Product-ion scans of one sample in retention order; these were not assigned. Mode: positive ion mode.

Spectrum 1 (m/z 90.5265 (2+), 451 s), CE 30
TALL [>20%]: 56.9657 / 72.0816 / 73.0486
MEDIUM [5-20%]: 67.5108 / 79.0187
SHORT [<5%]: 58.5055 / 74.0496 / 76.5159 / 165.0978

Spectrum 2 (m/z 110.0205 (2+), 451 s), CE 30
TALL [>20%]: 77.9995 / 86.5063 / 87.0047 / 112.9672 / 113.9641
MEDIUM [5-20%]: 72.9378 / 74.9984 / 77.5010 / 87.5059 / 131.9744
SHORT [<5%]: 71.9410 / 96.0100 / 98.5127

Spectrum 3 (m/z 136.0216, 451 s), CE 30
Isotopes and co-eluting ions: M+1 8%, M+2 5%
TALL [>20%]: 136.0217
SHORT [<5%]: 109.0111

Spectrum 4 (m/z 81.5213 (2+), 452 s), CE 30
TALL [>20%]: 56.9656 / 63.0073 / 65.9943 / 79.0549
MEDIUM [5-20%]: 53.0396 / 71.0299 / 72.4775 / 95.4897 / 101.3940 / 128.5212 / 129.7313 / 133.9162
SHORT [<5%]: 52.1819 / 75.2944

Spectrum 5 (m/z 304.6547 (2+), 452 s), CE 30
TALL [>20%]: 86.0971 / 104.1075 / 112.9915 / 124.9999 / 129.5246 / 138.5297 / 184.0735 / 240.0994 / 369.2109
MEDIUM [5-20%]: 56.9657 / 67.0552 / 79.0552 / 81.0708 / 84.9604 / 87.9076 / 91.0548 / 92.6187 / 104.1015 / 109.2518 / 120.5198 / 127.4638 / 131.0020 / 136.9315 / 157.5385 / 165.0728 / 165.0935 / 180.9582 / 181.0264 / 199.1693 / 201.9355 / 222.3641 / 295.8745 / 300.3394 / 309.1657 / 370.2156 / 564.2647

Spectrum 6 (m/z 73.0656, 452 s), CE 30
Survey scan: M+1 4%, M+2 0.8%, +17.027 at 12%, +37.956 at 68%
TALL [>20%]: 73.0656
MEDIUM [5-20%]: 53.0031
SHORT [<5%]: 50.2731 / 52.1783 / 53.8024 / 54.9993 / 55.0550 / 56.6098 / 65.1368 / 66.7707 / 69.8286

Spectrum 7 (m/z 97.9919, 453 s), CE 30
TALL [>20%]: 56.9657 / 74.9984 / 87.0047
MEDIUM [5-20%]: 57.0457 / 71.9411 / 72.9380 / 77.9997
SHORT [<5%]: 65.9930 / 79.0548

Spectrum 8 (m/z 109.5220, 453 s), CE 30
TALL [>20%]: 77.9995 / 87.0047
MEDIUM [5-20%]: 71.9410 / 74.9984
SHORT [<5%]: 65.9932 / 72.9379 / 86.0072

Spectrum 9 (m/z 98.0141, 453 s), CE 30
TALL [>20%]: 56.9657 / 74.9984 / 87.0047
MEDIUM [5-20%]: 71.9411 / 72.9381 / 77.9996 / 81.0707
SHORT [<5%]: 65.9932 / 79.0550

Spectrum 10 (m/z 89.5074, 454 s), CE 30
TALL [>20%]: 72.0452
SHORT [<5%]: 72.0816 / 73.0485

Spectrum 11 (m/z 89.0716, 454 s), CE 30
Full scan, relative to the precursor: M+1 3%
TALL [>20%]: 72.0452
MEDIUM [5-20%]: 89.0716

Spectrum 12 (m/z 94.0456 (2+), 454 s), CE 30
TALL [>20%]: 71.0299
MEDIUM [5-20%]: 59.5220 / 62.0247 / 71.5304 / 80.0351 / 82.0144
SHORT [<5%]: 72.0287 / 82.5377 / 100.0248

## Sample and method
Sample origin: Homo sapiens
Instrument: Thermo Q Exactive Orbitrap
Method: positive mode, reversed phase
Time: 24 h
Strain: T24 bladder cancer cell line
Material: cultured cells
This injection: chromatography: Reversed phase; Acquity UPLC HSS T3 (150 x 2.1mm,1.8um); treatment: Hypoxia plus glucose restriction
Project: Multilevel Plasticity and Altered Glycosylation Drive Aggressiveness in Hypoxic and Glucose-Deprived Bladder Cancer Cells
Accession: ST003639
